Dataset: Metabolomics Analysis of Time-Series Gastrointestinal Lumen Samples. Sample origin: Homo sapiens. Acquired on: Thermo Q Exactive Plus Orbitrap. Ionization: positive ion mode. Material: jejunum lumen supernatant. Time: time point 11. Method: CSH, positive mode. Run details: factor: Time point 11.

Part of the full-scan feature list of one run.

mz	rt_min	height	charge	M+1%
158.965	3.76	3.0e5	-	-
425.448	3.76	2.6e5	1	24
439.464	3.76	2.1e5	1	24
727.564	3.76	1.8e5	-	-
321.317	3.76	1.6e5	-	-
298.275	3.76	1.4e5	-	-
702.216	3.77	3.0e5	1	62
318.242	3.77	1.6e5	-	-
359.329	3.77	1.5e5	-	-
214.116	3.77	1.3e5	-	-
750.603	3.77	1.2e5	-	-
215.106	3.77	1.2e5	-	-
714.509	3.78	3.7e5	1	43
439.353	3.78	1.4e5	-	-
294.940	3.78	1.7e5	-	-
429.242	3.79	5.6e5	1	24
419.351	3.79	4.2e5	1	25
803.547	3.79	2.2e5	1	57
319.337	3.79	1.7e5	-	-
356.911	3.79	1.6e5	-	-
214.113	3.79	1.5e5	-	-
764.552	3.80	1.7e5	-	-
442.427	3.81	6.9e5	1	33
781.579	3.81	3.1e5	1	56
464.285	3.81	1.4e5	-	-
374.343	3.81	1.3e5	-	-
827.631	3.82	8.3e5	1	49
841.647	3.82	6.1e5	1	58
236.169	3.82	4.1e5	-	-
359.328	3.82	2.4e5	-	-
813.615	3.82	2.0e5	-	-
1546.993	3.82	1.9e5	-	-
444.407	3.82	1.8e5	-	-
1525.007	3.82	1.5e5	-	-
746.541	3.82	1.5e5	-	-
846.460	3.82	1.4e5	-	-
185.133	3.82	1.2e5	-	-
1545.989	3.82	1.2e5	-	-
185.128	3.83	1.8e5	-	-
1502.024	3.83	1.4e5	1	89
1480.041	3.83	1.2e5	1	135
460.271	3.83	1.2e5	-	-
778.474	3.83	1.2e5	-	-
852.478	3.84	4.2e5	-	-
304.179	3.84	1.5e5	-	-
842.449	3.85	1.7e5	-	-
196.119	3.85	1.3e5	-	-
592.472	3.85	1.3e5	-	-
450.343	3.85	1.2e5	-	-
736.491	3.85	1.2e5	-	-
714.510	3.86	7.3e5	1	37
135.102	3.86	6.3e5	1	7
520.438	3.86	3.8e5	-	-
747.591	3.86	3.7e5	1	41
383.368	3.86	3.6e5	-	-
992.745	3.86	3.3e5	1	52
920.465	3.86	2.1e5	-	-
997.699	3.86	1.4e5	1	69
601.389	3.86	1.3e5	-	-
144.175	3.86	1.3e5	-	-
463.355	3.86	1.2e5	-	-
214.146	3.87	6.6e5	-	-
580.460	3.87	3.0e5	1	31
1148.843	3.87	2.3e5	-	-
1147.842	3.87	1.8e5	-	-
1020.772	3.87	1.6e5	-	-
502.346	3.88	4.2e5	1	27
653.403	3.88	2.2e5	-	-
214.071	3.88	2.5e5	-	-
603.467	3.88	2.2e5	-	-
589.451	3.88	2.0e5	1	55
547.404	3.88	1.9e5	1	23
324.291	3.88	1.8e5	-	-
853.481	3.88	1.8e5	-	-
521.441	3.88	1.5e5	-	-
239.150	3.88	1.2e5	-	-
506.422	3.89	5.5e5	1	35
710.538	3.89	1.2e5	-	-
297.280	3.90	2.1e5	-	-
198.177	3.91	2.5e5	-	-
597.415	3.92	2.7e5	1	48
214.150	3.93	4.9e5	-	-
424.898	3.93	1.7e5	-	-
131.163	3.94	6.2e5	-	-
436.329	3.94	2.1e5	-	-
420.407	3.94	1.3e5	-	-
788.547	3.95	2.1e5	-	-
337.275	3.95	1.9e5	-	-
142.004	3.95	3.4e5	-	-
213.229	3.95	1.6e5	-	-
214.060	3.95	1.5e5	-	-
457.273	3.95	1.3e5	-	-
360.325	3.95	1.3e5	-	-
216.924	3.96	3.8e5	-	-
214.030	3.96	3.6e5	-	-
318.242	3.96	1.7e5	-	-
214.958	3.96	1.5e5	-	-
472.904	3.97	1.6e5	-	-
214.068	3.97	1.5e5	-	-
803.547	3.98	1.7e5	1	72
534.875	3.98	1.2e5	-	-
139.123	3.98	6.2e5	-	-
429.242	3.98	5.0e5	1	32
356.911	3.98	2.5e5	-	-
220.935	3.98	2.3e5	-	-
294.940	3.98	1.5e5	-	-
540.892	3.98	1.5e5	-	-
746.541	3.98	1.2e5	-	-
430.915	3.99	3.4e5	-	-
320.257	3.99	2.2e5	-	-
362.928	4.00	4.0e5	-	-
196.180	4.00	1.8e5	-	-
214.064	4.00	1.5e5	-	-
937.584	4.00	1.4e5	1	66
466.887	4.00	1.3e5	-	-
488.874	4.01	1.3e5	-	-
420.887	4.01	2.1e5	-	-
158.965	4.01	2.0e5	-	-
398.899	4.01	1.3e5	-	-
288.923	4.02	5.2e5	-	-
962.676	4.02	4.5e5	1	51
214.106	4.02	4.4e5	-	-
808.560	4.02	2.2e5	1	36
352.899	4.02	2.1e5	-	-
278.894	4.02	1.7e5	-	-
196.160	4.02	1.6e5	-	-
218.921	4.02	1.5e5	-	-
214.036	4.04	4.3e5	-	-
587.431	4.04	3.7e5	1	36
734.535	4.05	2.1e5	-	-
436.329	4.05	1.9e5	-	-
297.291	4.05	1.5e5	-	-
756.518	4.05	1.4e5	-	-
478.426	4.06	1.3e5	-	-
196.162	4.06	1.2e5	-	-
963.606	4.07	4.3e5	1	57
414.302	4.07	2.1e5	1	41
958.650	4.07	1.6e5	-	-
740.520	4.07	1.2e5	-	-
488.448	4.07	1.1e5	-	-
667.419	4.08	7.7e5	1	39
313.275	4.08	6.9e5	1	22
135.102	4.08	5.8e5	-	-
449.339	4.08	3.3e5	-	-
225.210	4.08	1.4e5	-	-
616.408	4.08	1.3e5	-	-
460.417	4.08	1.2e5	-	-
475.464	4.08	8.6e5	1	35
306.280	4.08	7.4e5	1	13
716.569	4.08	6.7e5	1	49
433.417	4.08	6.1e5	1	36
489.480	4.08	5.7e5	1	38
714.569	4.08	4.1e5	1	52
796.528	4.08	4.1e5	1	39
698.560	4.08	3.8e5	1	44
733.552	4.08	1.7e5	-	-
738.551	4.10	1.5e5	1	59
615.405	4.11	3.5e5	-	-
989.711	4.11	1.6e5	1	61
336.252	4.11	1.3e5	-	-
140.069	4.11	1.3e5	-	-
216.924	4.12	3.0e5	-	-
430.915	4.12	2.6e5	-	-
196.181	4.12	1.9e5	-	-
356.911	4.12	1.6e5	-	-
420.886	4.12	1.5e5	-	-
803.546	4.12	1.3e5	-	-
214.150	4.12	6.1e5	-	-
239.226	4.12	1.2e5	-	-
431.354	4.13	1.5e5	-	-
198.197	4.14	1.4e5	-	-
214.032	4.15	6.8e5	-	-
214.068	4.15	2.0e5	-	-
214.117	4.15	2.0e5	-	-
294.244	4.15	1.3e5	-	-
158.035	4.15	1.3e5	-	-
160.032	4.15	1.2e5	-	-
817.647	4.15	8.0e5	1	54
517.346	4.15	6.7e5	1	39
562.404	4.15	5.9e5	1	37
339.291	4.15	5.6e5	1	26
337.275	4.15	5.3e5	1	18
608.468	4.15	5.3e5	1	36
618.467	4.15	5.1e5	1	46
829.647	4.15	5.0e5	1	57
724.531	4.15	4.8e5	1	47
604.452	4.15	4.8e5	1	58
308.296	4.15	4.7e5	1	16
236.169	4.15	4.5e5	-	-
759.568	4.15	4.0e5	-	-
324.291	4.15	3.7e5	1	13
733.552	4.15	3.7e5	-	-
843.663	4.15	3.5e5	1	78
828.478	4.15	3.4e5	1	44
760.566	4.15	3.2e5	-	-
787.509	4.15	2.3e5	-	-
179.128	4.15	2.1e5	-	-
786.579	4.15	1.5e5	-	-
754.473	4.15	1.4e5	-	-
475.299	4.15	1.3e5	-	-
